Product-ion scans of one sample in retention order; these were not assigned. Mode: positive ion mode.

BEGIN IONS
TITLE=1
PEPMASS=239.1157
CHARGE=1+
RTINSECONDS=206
95.086 4
116.968 7
125.016 5
126.019 3
133.086 100
151.097 8
177.112 10
180.065 6
185.815 3
191.787 2
195.123 10
196.983 5
198.865 11
207.063 3
208.060 11
221.092 13
239.118 13
END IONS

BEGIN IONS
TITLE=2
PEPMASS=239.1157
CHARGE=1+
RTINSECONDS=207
89.074 24
125.030 1
132.989 100
140.992 2
151.087 8
163.097 3
168.107 1
168.982 2
177.133 55
179.184 3
193.130 2
193.998 2
195.080 14
195.936 1
203.225 4
207.212 1
221.154 29
END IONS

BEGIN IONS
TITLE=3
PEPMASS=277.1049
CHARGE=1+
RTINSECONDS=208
100.044 8
130.961 5
147.079 6
158.963 4
160.094 4
161.068 46
177.040 15
189.040 8
200.081 24
203.068 63
205.058 17
206.013 6
221.137 17
230.067 7
231.022 31
231.977 8
233.031 14
235.124 29
237.159 4
241.230 10
245.145 28
259.188 100
END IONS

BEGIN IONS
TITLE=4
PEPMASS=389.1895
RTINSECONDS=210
136.061 2
149.024 3
160.901 4
193.802 1
221.110 17
242.001 12
257.975 2
265.254 2
271.013 1
271.029 1
275.286 1
277.880 2
295.240 2
312.003 1
389.188 100
END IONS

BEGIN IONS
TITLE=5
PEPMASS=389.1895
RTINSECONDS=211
111.114 9
160.938 12
213.935 48
217.088 22
235.095 24
241.973 98
257.831 10
259.241 9
274.191 14
279.131 22
291.099 16
307.082 9
314.086 15
324.938 11
329.247 9
341.407 10
344.274 46
344.956 23
353.157 16
357.038 19
371.079 100
372.260 75
END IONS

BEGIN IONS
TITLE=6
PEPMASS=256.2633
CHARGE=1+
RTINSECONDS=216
102.003 3
110.988 5
112.964 2
125.115 2
132.983 2
144.187 7
178.041 4
180.128 9
183.168 6
184.086 4
185.016 2
186.137 1
194.231 3
198.216 5
203.115 6
210.122 7
212.119 11
214.872 5
220.210 13
224.100 6
238.146 100
239.245 32
END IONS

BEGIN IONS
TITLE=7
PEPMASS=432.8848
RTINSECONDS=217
98.968 2
208.858 7
210.873 12
318.804 11
320.852 100
322.852 75
350.839 1
414.971 4
END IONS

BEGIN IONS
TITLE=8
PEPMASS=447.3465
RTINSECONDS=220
85.122 12
99.130 16
141.025 67
148.982 4
275.014 5
289.067 100
293.233 2
300.761 3
303.243 2
307.103 25
332.023 2
342.183 2
349.157 4
349.927 4
368.121 3
384.365 3
403.942 2
411.200 2
428.968 24
430.115 12
431.075 50
432.324 2
END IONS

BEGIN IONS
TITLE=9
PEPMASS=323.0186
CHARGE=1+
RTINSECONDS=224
101.135 3
125.965 3
137.022 5
189.208 4
192.966 4
202.828 3
203.992 3
210.974 37
213.105 5
217.174 3
237.123 3
240.269 3
261.028 4
261.939 3
264.983 6
277.124 4
280.127 4
281.162 4
287.167 16
291.135 17
304.986 100
306.153 18
END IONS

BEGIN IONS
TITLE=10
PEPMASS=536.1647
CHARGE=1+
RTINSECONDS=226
147.066 1
149.045 58
167.055 17
212.827 1
221.084 13
223.064 8
225.044 3
239.095 6
265.137 2
281.051 68
285.326 1
299.061 100
326.967 3
341.017 10
344.976 20
355.070 2
359.029 14
390.913 1
396.103 2
415.036 42
503.109 3
511.196 2
END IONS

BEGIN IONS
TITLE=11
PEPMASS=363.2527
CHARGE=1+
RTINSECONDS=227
134.951 9
136.062 12
137.046 17
149.023 100
192.808 13
193.138 9
193.977 9
208.031 9
221.109 18
222.113 20
227.269 9
269.149 9
276.125 16
319.167 38
331.172 23
END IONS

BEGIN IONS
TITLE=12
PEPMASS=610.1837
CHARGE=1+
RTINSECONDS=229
133.086 3
149.045 14
167.056 3
184.070 2
221.084 27
225.045 2
239.095 14
247.891 2
266.999 2
268.976 3
281.051 15
285.009 31
299.062 17
325.149 2
344.974 6
355.069 100
356.709 1
373.081 2
400.984 8
415.036 7
418.995 6
451.287 2
END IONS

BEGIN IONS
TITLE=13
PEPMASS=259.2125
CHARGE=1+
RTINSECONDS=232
91.129 81
98.938 70
142.057 80
145.988 98
154.179 96
240.118 100
END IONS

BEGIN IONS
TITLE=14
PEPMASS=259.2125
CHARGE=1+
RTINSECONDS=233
157.177 6
172.212 11
175.174 12
183.034 8
193.166 9
197.212 8
201.113 100
213.046 15
214.967 8
217.264 6
241.272 54
242.173 69
END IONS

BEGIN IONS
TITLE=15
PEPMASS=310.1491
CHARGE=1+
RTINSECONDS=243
97.087 3
128.116 4
167.019 2
176.103 4
184.208 2
195.110 2
211.150 2
212.006 3
221.088 2
222.110 3
223.143 13
233.066 15
247.105 25
251.128 6
257.267 4
263.126 4
264.271 2
265.073 36
274.205 3
275.154 33
292.182 72
293.094 100
END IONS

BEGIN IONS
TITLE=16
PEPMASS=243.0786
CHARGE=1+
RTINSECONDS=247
112.040 1
178.950 2
180.111 4
197.008 5
198.046 9
208.051 7
223.990 11
225.002 100
225.991 22
END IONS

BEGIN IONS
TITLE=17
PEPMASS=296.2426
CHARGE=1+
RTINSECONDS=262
161.900 1
170.195 1
183.121 1
195.140 2
198.227 1
220.080 2
249.059 1
251.104 100
261.240 4
264.118 1
278.143 36
279.176 35
END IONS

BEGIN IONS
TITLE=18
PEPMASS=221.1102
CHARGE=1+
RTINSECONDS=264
57.899 7
66.924 6
146.187 12
147.009 16
151.184 21
161.201 14
161.982 18
163.023 11
163.882 35
166.962 20
179.120 31
185.233 17
193.211 58
203.174 100
204.216 34
221.113 40
END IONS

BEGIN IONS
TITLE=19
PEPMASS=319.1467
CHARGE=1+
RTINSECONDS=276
102.095 6
169.119 4
181.939 5
209.032 7
217.067 7
219.069 13
221.041 15
224.975 7
235.057 5
239.149 4
257.117 6
261.074 4
262.120 4
263.106 9
273.066 8
274.122 15
277.008 5
283.223 13
287.111 9
300.335 10
301.161 100
302.126 34
END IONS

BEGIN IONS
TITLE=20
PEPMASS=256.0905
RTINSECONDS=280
165.052 2
179.038 2
193.067 2
197.088 3
206.106 2
206.978 9
210.112 3
211.002 18
219.030 2
219.996 6
223.991 5
224.986 19
237.002 23
238.020 100
239.162 10
END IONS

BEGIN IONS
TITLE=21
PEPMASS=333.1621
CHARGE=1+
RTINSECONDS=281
123.066 7
125.115 4
136.945 5
143.073 5
164.092 5
201.071 5
205.112 9
221.149 75
243.000 10
254.893 9
270.201 6
275.177 10
277.268 9
287.265 5
288.174 11
290.247 13
291.084 4
297.220 11
306.194 5
315.182 100
315.966 6
316.798 5
END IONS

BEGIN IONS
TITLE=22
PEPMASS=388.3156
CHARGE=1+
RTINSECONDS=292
221.131 12
233.122 39
248.036 7
273.219 7
288.087 9
289.140 7
290.990 9
294.275 7
303.095 15
306.111 12
325.240 47
327.041 8
330.265 100
332.237 8
341.228 7
343.057 89
344.117 15
350.200 15
352.247 22
370.248 71
371.154 67
379.242 7
END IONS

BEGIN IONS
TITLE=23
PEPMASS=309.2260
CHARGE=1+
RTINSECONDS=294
117.023 15
175.048 17
193.099 4
225.961 1
233.141 10
247.123 2
251.165 8
274.166 1
279.119 3
291.077 100
292.118 10
END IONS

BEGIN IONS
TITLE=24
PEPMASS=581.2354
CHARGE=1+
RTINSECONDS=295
221.056 100
440.456 4
441.193 13
446.663 4
449.211 4
451.251 3
454.047 3
495.926 6
496.946 6
500.315 4
508.211 3
518.067 14
519.181 9
521.204 4
523.296 6
525.240 9
536.221 4
537.116 5
562.418 7
563.319 23
564.182 7
573.307 4
END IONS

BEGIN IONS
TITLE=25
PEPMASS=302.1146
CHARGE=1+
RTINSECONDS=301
102.108 6
130.106 7
167.185 11
169.089 7
175.021 6
181.107 8
190.933 6
221.203 5
225.274 17
229.102 6
230.110 18
231.742 10
239.175 17
242.168 19
243.242 14
251.906 21
257.154 39
259.928 10
267.234 5
283.152 5
284.152 100
285.227 54
END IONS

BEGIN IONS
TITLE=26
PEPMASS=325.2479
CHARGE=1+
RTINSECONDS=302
186.133 2
192.081 2
199.190 2
207.103 3
235.118 2
255.214 3
262.166 5
264.259 3
267.168 2
272.165 8
273.160 12
277.198 4
279.148 4
280.135 4
281.147 4
289.218 4
290.124 40
291.139 6
293.228 6
295.159 14
307.150 100
308.255 35
END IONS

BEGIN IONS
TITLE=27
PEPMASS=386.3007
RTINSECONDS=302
106.854 17
107.086 14
134.845 13
151.915 12
157.823 15
164.921 15
168.158 13
194.113 21
221.108 30
249.053 14
340.142 26
350.230 100
END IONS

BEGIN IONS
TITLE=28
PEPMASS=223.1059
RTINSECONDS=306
105.091 1
112.964 2
121.088 2
123.071 4
127.122 1
136.934 5
139.064 3
160.178 1
161.084 3
163.079 8
165.141 3
177.089 21
178.022 2
179.133 14
180.185 2
181.060 7
182.043 2
195.047 6
205.100 100
206.083 46
207.162 4
END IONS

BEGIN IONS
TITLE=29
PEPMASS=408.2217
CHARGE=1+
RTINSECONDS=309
97.009 1
99.011 1
113.080 2
249.156 2
250.121 1
251.074 2
263.092 2
265.149 1
276.158 2
278.139 3
325.166 2
327.190 2
345.057 13
348.840 1
350.003 2
363.269 20
364.136 2
372.141 4
373.225 2
376.186 3
390.145 100
391.165 29
END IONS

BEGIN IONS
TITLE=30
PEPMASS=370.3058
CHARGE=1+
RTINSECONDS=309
102.135 20
106.853 21
108.052 17
112.067 19
116.030 20
128.952 31
164.929 25
164.986 16
200.863 23
209.155 33
221.109 40
224.084 46
242.093 39
285.158 16
311.186 23
328.081 100
END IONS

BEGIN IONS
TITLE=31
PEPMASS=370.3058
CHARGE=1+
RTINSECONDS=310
207.039 6
221.232 6
224.059 17
239.908 16
242.066 10
262.212 6
285.082 19
289.148 6
294.311 7
307.087 33
311.223 13
312.078 9
317.151 6
325.236 69
328.063 20
334.284 8
335.186 6
336.267 6
338.152 18
342.211 9
352.200 100
353.234 42
END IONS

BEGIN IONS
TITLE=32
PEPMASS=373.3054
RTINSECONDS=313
158.020 4
171.188 7
177.133 4
179.025 7
187.183 4
206.045 4
227.082 12
233.149 27
274.335 5
290.039 37
291.109 4
292.117 10
310.291 24
313.138 8
315.126 5
327.068 3
328.255 100
328.996 8
337.206 4
355.263 33
356.241 51
357.061 8
END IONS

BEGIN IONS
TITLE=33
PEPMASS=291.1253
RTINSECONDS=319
137.066 4
159.023 31
165.006 6
170.090 3
171.086 5
175.042 4
181.220 4
189.135 7
191.176 4
204.104 8
207.002 5
231.157 3
233.126 21
235.052 4
237.044 5
245.262 6
246.026 3
247.269 3
256.193 14
273.092 100
274.191 49
275.320 4
END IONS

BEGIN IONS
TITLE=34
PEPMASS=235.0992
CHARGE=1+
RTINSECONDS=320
96.052 40
123.048 10
124.950 6
135.090 11
139.949 39
142.170 5
151.941 85
161.161 5
163.103 10
167.117 7
169.166 5
170.108 20
175.217 8
179.171 7
189.059 50
193.190 14
199.163 8
206.031 82
207.060 8
208.067 7
217.131 100
218.123 77
END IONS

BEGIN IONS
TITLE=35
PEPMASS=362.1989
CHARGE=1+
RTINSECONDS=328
140.085 1
157.083 8
159.117 7
170.131 2
204.034 2
206.048 10
223.113 3
232.127 4
249.153 2
260.133 1
277.226 1
279.011 94
299.146 4
308.133 1
317.159 4
318.099 2
325.921 1
327.222 2
328.133 2
330.230 2
344.238 8
345.142 100
END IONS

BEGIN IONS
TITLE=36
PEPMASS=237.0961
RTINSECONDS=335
96.093 14
121.134 4
126.957 4
141.126 4
142.014 12
153.010 7
153.989 18
165.190 5
167.108 6
170.037 4
177.130 6
179.220 3
181.183 9
191.097 4
195.021 100
199.233 4
206.028 3
208.078 58
209.119 19
210.007 7
219.100 60
220.051 3
END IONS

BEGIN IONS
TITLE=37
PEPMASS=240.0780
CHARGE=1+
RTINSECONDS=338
125.015 36
127.012 11
138.010 5
151.031 4
163.031 5
166.042 3
177.046 14
179.026 18
179.062 33
181.059 13
186.091 13
187.099 16
189.047 3
194.073 37
195.057 38
204.057 5
205.041 17
207.057 46
209.054 22
222.068 100
223.052 11
240.080 90
END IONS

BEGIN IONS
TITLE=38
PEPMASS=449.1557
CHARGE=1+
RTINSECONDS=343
110.014 10
118.903 12
128.953 25
161.121 13
177.138 13
206.074 20
221.110 52
223.100 29
233.083 41
235.079 26
237.805 15
298.705 15
319.147 100
342.783 13
342.966 13
350.130 13
370.135 15
393.085 52
428.904 14
431.247 24
449.150 16
END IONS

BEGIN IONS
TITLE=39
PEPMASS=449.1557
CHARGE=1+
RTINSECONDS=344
142.125 3
185.134 7
221.062 4
222.984 5
235.024 5
246.956 3
249.096 4
277.988 4
308.136 3
319.198 9
364.663 4
389.139 9
391.130 8
392.910 24
405.088 7
413.256 4
414.321 6
417.214 10
420.685 4
431.080 100
432.132 23
433.061 4
END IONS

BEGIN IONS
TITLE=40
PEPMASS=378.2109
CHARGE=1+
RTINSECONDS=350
154.027 2
170.041 3
171.166 5
173.146 5
206.098 2
208.027 10
221.000 3
223.177 2
225.081 2
237.169 2
238.070 2
249.063 30
250.174 5
251.080 73
295.110 85
320.142 2
333.253 3
335.223 4
344.217 2
360.252 19
361.173 100
361.924 1
END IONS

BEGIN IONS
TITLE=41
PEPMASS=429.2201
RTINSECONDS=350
98.984 61
123.044 1
133.064 10
149.045 5
167.055 1
208.953 12
220.102 1
221.110 24
245.110 5
260.095 1
276.128 6
303.118 1
318.918 1
319.147 4
331.147 2
341.017 5
343.147 6
359.028 8
359.141 2
360.150 28
411.213 1
429.220 100
END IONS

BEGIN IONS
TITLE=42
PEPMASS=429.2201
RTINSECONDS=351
208.900 12
221.071 6
247.199 2
279.152 6
318.893 100
339.233 10
340.951 14
347.045 1
354.982 1
360.191 3
365.345 1
369.153 2
371.139 2
384.223 2
393.209 2
397.223 9
411.227 17
412.234 2
END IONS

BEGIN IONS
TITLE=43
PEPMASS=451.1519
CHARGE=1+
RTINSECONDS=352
206.151 3
224.098 4
226.184 5
234.106 3
249.125 3
316.287 2
349.428 3
365.993 4
374.965 4
387.086 7
388.223 6
391.137 6
392.982 10
394.462 3
395.122 17
397.491 3
407.078 3
409.271 3
415.248 8
419.194 7
431.444 4
433.199 100
END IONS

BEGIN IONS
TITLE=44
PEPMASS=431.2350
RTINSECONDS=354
119.063 2
208.929 11
210.963 6
221.084 14
222.193 2
233.157 2
284.873 1
318.895 57
320.015 3
320.898 100
322.010 1
343.000 2
373.194 2
395.194 4
413.292 13
END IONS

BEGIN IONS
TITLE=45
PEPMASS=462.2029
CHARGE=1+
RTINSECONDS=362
97.066 42
128.953 100
140.059 32
200.104 30
204.970 29
209.935 28
224.083 98
309.051 28
359.033 65
END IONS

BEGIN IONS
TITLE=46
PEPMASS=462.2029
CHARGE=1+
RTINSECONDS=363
207.124 5
223.959 25
233.074 5
374.238 6
376.893 10
386.014 6
388.323 11
399.317 11
400.191 8
402.189 9
403.233 6
404.249 42
413.217 6
417.268 13
418.429 7
426.322 5
427.240 6
430.265 16
443.543 9
444.198 71
445.097 100
453.373 12
END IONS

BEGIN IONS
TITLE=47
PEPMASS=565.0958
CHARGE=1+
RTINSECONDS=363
206.073 2
208.069 1
281.999 1
317.976 1
340.024 50
341.027 3
342.020 100
394.007 7
467.103 1
469.098 2
505.076 28
END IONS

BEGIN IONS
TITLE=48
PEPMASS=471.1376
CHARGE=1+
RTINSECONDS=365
117.091 61
118.094 15
175.132 12
207.057 50
217.849 14
221.109 24
224.083 100
274.123 11
307.774 10
376.765 12
END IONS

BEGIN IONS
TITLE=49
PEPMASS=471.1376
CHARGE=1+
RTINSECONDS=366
175.155 2
207.110 1
221.074 2
224.026 41
233.084 2
245.980 12
248.077 16
291.048 2
385.870 2
398.300 1
407.210 4
412.402 2
421.319 1
424.714 3
425.333 100
426.288 67
426.929 3
452.487 4
453.291 11
453.979 1
462.341 3
END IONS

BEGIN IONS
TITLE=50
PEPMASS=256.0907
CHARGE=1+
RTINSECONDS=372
111.113 2
179.091 5
181.016 3
200.057 26
201.149 9
202.199 2
208.100 4
209.004 45
209.977 3
211.102 1
237.072 7
238.069 100
238.855 1
END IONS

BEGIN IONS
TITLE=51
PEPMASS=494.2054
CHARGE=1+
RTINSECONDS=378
113.911 8
128.954 9
164.929 7
170.793 7
196.880 7
273.850 6
274.215 6
291.354 7
393.086 100
412.038 8
449.144 14
END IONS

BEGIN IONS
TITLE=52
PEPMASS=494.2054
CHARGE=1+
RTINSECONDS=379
238.134 92
257.242 5
304.812 8
321.182 7
381.191 4
382.327 5
393.199 8
409.178 4
410.101 5
418.050 7
420.245 4
431.352 5
433.912 6
436.390 11
448.452 11
449.224 100
450.059 4
458.346 7
461.295 4
462.320 5
476.136 68
477.261 8
END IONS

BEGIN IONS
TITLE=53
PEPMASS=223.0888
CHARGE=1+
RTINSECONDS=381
127.012 3
151.012 5
154.023 4
156.094 2
165.028 27
166.031 7
191.043 2
193.059 7
194.063 2
223.089 100
END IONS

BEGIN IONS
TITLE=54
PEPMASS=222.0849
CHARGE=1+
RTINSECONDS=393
126.862 33
153.968 100
187.162 57
204.228 69
END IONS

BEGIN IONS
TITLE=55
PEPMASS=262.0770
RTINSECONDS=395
146.060 1
163.088 1
176.083 2
177.093 4
178.021 100
178.925 2
190.149 2
192.118 2
203.132 1
209.100 1
216.212 3
224.133 3
225.182 1
226.053 3
231.031 3
233.269 2
244.275 18
245.153 17
259.956 2
END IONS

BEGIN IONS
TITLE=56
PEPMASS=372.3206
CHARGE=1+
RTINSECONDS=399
111.044 8
128.987 22
130.067 11
146.980 22
148.070 9
221.104 18
242.134 22
256.308 6
259.039 59
260.138 100
276.326 6
296.280 49
309.253 27
314.277 11
327.209 59
330.185 7
334.292 31
336.265 13
340.244 11
354.294 62
355.263 34
356.193 82
END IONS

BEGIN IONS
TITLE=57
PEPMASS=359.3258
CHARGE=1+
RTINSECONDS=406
168.132 10
185.149 54
193.135 6
210.101 76
211.132 18
233.067 4
259.189 5
276.215 7
277.312 7
278.232 47
293.089 10
294.226 48
296.179 81
300.938 5
311.213 19
312.325 13
314.233 10
324.277 7
327.257 5
331.043 10
341.094 100
342.270 81
END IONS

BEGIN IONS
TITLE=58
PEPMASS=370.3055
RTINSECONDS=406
111.979 4
125.166 4
128.953 5
227.176 4
328.081 19
334.235 100
END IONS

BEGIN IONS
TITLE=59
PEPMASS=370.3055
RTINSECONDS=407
202.234 4
234.221 4
235.013 4
242.065 19
270.189 5
288.926 4
294.197 12
306.353 4
307.215 21
310.213 6
311.136 8
312.171 23
313.007 7
317.323 6
325.205 31
328.263 5
334.260 100
335.099 10
338.277 9
342.222 4
352.221 45
353.281 18
END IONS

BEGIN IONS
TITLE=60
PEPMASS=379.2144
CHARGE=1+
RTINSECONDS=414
154.123 2
155.170 1
170.022 2
172.150 3
173.143 5
174.181 4
195.078 1
208.040 3
209.086 6
211.081 3
225.057 2
238.148 3
262.091 1
295.057 28
296.071 72
297.020 1
332.265 1
345.095 2
347.136 4
361.246 16
362.150 100
363.092 1
END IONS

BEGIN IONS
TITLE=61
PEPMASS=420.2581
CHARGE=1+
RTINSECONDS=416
111.043 19
128.842 10
143.070 40
149.023 17
156.155 12
171.139 15
206.074 15
215.128 100
233.084 66
234.818 10
235.081 19
249.096 45
267.206 37
291.115 18
297.119 11
301.245 10
337.148 18
388.213 18
402.158 12
402.195 27
402.238 73
403.193 17
END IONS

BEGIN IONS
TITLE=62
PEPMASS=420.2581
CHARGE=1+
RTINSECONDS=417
111.064 2
127.023 2
143.160 1
215.076 78
222.071 2
225.253 1
249.111 3
275.029 2
276.128 5
294.195 1
339.213 1
343.224 12
357.173 7
360.149 2
362.337 2
375.183 100
384.281 1
385.132 2
388.269 4
402.217 32
403.260 9
411.793 3
END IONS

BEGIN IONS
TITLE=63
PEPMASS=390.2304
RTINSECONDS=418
139.942 2
168.003 4
170.082 3
185.082 7
187.124 8
206.046 8
211.003 2
251.249 4
260.190 3
263.045 7
307.095 65
345.243 3
356.087 2
358.223 1
372.182 14
373.185 100
END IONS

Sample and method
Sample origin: Mus musculus
Acquired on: LTQ Orbitrap Velos
Study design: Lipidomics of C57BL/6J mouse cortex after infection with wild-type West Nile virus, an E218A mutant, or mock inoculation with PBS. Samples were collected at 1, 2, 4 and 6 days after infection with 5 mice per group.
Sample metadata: treatment: wild-type West Nile virus; extract: MPLEx chloroform/methanol, lipid phase; method: LC-MS/MS lipidomics, positive mode, C18 150 mm; material: brain cortex; time: 2 days; strain: C57BL/6J
Study: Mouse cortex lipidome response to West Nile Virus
